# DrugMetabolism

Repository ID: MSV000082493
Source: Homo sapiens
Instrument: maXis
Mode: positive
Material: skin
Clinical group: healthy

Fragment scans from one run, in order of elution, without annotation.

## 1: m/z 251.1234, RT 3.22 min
251.123 100
238.075 6
234.150 5
217.086 5
216.079 7
213.057 14
202.074 6
196.073 7
169.044 7
161.090 6
157.101 5
127.101 10
95.043 5
81.064 13

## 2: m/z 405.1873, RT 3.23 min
405.187 100
403.269 8
403.214 6
397.736 6
387.187 5
366.109 7
357.134 6
349.194 5
301.061 6
195.124 7
179.064 6
163.073 14
163.042 5
133.061 8

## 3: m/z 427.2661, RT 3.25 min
427.268 100
425.244 12
425.214 9
411.849 7
409.127 6
407.217 7
400.117 6
367.428 6
337.193 7
333.106 7
297.131 7
291.160 8
214.127 8
195.148 7

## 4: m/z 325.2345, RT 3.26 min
325.234 100
323.222 32
323.182 13
313.144 6
307.178 8
291.194 7
289.183 6
281.104 6
251.191 7
249.045 6
247.139 7
233.156 5
158.101 5
137.056 6

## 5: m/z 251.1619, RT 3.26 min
251.161 100
241.116 7
233.150 10
232.893 8
216.098 6
215.056 6
212.082 7
207.021 5
189.090 5
173.094 5
171.102 6
107.083 5
105.029 6
97.098 7

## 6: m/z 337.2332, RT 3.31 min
337.234 100
335.181 39
335.128 13
302.161 7
291.124 11
290.143 8
258.089 8
227.149 6
222.182 8
219.066 7
202.105 9
179.069 6
166.062 6
105.030 10

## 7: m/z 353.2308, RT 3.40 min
353.230 100
351.215 12
346.116 1
305.181 1
247.125 1
212.110 1
205.083 1
201.128 1
197.116 1
195.069 1
178.135 1
137.060 1
127.110 1
105.025 1

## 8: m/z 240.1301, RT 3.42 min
164.077 7
163.073 100
123.037 2
117.087 12
105.028 22

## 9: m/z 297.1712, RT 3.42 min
297.172 100
295.225 22
295.085 43
281.246 88
277.070 27
263.233 23
245.225 21
238.122 35
215.021 27
197.008 54
178.999 24
163.073 36
149.132 22
83.080 41

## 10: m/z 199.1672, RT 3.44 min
197.123 17
196.118 42
187.115 98
178.110 70
169.106 22
163.143 94
152.073 13
121.097 64
107.082 25
99.076 15
95.080 100
83.080 28
81.064 58
79.048 16

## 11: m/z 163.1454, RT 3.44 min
163.146 100
122.093 3
121.097 15
119.085 3
107.079 5
105.028 66
95.078 12
94.071 4
93.071 3
83.079 2
81.058 4

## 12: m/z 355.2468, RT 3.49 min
355.247 100
353.228 15
353.184 3
337.235 3
309.167 2
282.152 2
260.092 3
235.137 5
193.096 3
179.068 3
175.137 2
126.051 2
121.060 2
109.061 3
